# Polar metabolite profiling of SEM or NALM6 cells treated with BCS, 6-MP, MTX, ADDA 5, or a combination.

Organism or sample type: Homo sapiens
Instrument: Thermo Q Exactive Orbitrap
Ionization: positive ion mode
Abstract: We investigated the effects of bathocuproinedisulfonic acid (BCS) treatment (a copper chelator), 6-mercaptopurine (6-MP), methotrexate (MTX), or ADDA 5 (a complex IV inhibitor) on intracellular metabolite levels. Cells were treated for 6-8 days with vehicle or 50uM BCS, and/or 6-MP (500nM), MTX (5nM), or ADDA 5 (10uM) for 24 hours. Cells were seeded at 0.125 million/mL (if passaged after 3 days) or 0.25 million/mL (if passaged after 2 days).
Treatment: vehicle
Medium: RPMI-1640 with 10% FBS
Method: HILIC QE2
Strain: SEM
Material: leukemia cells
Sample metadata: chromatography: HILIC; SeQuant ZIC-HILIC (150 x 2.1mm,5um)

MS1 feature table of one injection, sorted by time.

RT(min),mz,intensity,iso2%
19.40,224.912,2.9e5,-
19.40,584.758,2.8e5,-
19.40,418.856,2.1e5,-
19.40,312.892,1.7e5,-
19.40,624.749,1.3e5,-
19.40,330.876,1.2e5,-
19.40,268.902,1.2e5,-
19.40,138.919,1.2e5,-
19.40,646.758,1.1e5,-
19.40,624.775,1.0e5,-
19.40,686.776,1.0e5,-
19.40,562.776,9.5e4,-
19.42,372.829,9.7e5,-
19.42,412.822,7.1e5,-
19.42,226.180,2.3e5,-
19.42,600.732,2.1e5,-
19.42,374.827,1.4e5,-
19.42,456.812,1.2e5,-
19.42,144.933,1.2e5,-
19.42,434.830,1.1e5,-
19.42,540.795,9.2e4,-
19.45,494.768,3.9e5,-
19.45,534.760,2.2e5,-
19.45,472.786,1.2e5,-
19.45,496.766,9.5e4,-
19.47,388.803,6.7e5,-
19.47,428.796,4.6e5,-
19.47,510.742,3.0e5,-
19.47,550.735,1.7e5,-
19.47,616.705,1.6e5,-
19.47,350.848,1.4e5,-
19.47,228.196,1.2e5,-
19.47,390.801,1.2e5,-
19.47,450.804,1.2e5,-
19.47,80.954,1.1e5,-
19.50,200.894,7.4e5,-
19.50,202.892,1.2e5,-
19.50,430.794,1.1e5,-
19.50,446.768,9.2e4,-
19.52,322.832,1.0e6,-
19.52,444.770,3.2e5,-
19.52,324.830,2.0e5,-
19.52,632.680,1.1e5,-
19.52,160.894,1.0e5,-
19.55,504.735,1.4e5,-
19.55,366.821,1.4e5,-
19.55,406.775,1.3e5,-
19.55,566.707,1.0e5,-
19.55,488.760,1.0e5,-
19.55,466.778,9.9e4,-
19.55,582.681,9.4e4,-
19.57,404.777,5.2e5,-
19.57,460.744,2.6e5,-
19.57,526.716,2.5e5,-
19.57,160.908,1.1e5,-
19.60,216.868,5.0e5,-
19.60,218.866,1.1e5,-
19.60,566.733,9.1e4,-
19.63,332.162,1.4e5,-
19.63,462.742,1.0e5,-
19.63,160.895,9.3e4,-
19.65,338.806,7.8e5,-
19.65,420.751,4.1e5,-
19.65,542.690,2.0e5,-
19.65,250.051,2.0e5,-
19.65,180.872,1.5e5,-
19.65,382.796,1.5e5,-
19.65,260.857,1.2e5,-
19.68,354.780,5.7e5,-
19.68,96.928,4.8e5,-
19.68,340.804,2.2e5,-
19.68,356.778,1.9e5,-
19.68,316.785,1.6e5,-
19.68,558.663,1.6e5,-
19.68,422.749,1.5e5,-
19.68,482.752,1.2e5,-
19.68,438.723,1.2e5,-
19.68,276.831,1.1e5,-
19.68,544.753,1.0e5,-
19.68,544.688,9.3e4,-
19.70,436.725,2.6e5,-
19.73,314.787,4.9e5,-
19.73,370.753,1.8e5,-
19.73,203.223,1.2e5,-
19.73,582.708,1.0e5,-
19.75,300.811,3.6e5,-
19.75,476.718,2.1e5,-
19.75,398.770,1.6e5,-
19.75,232.842,1.5e5,-
19.78,131.086,5.1e5,-
19.78,520.709,1.3e5,-
19.78,478.716,1.0e5,-
19.78,492.692,1.0e5,-
19.80,74.096,1.0e6,-
19.86,190.050,9.8e4,-
19.88,135.080,5.2e5,-
19.93,164.067,1.2e5,-
19.96,212.095,8.7e5,-
19.96,244.191,9.5e4,-
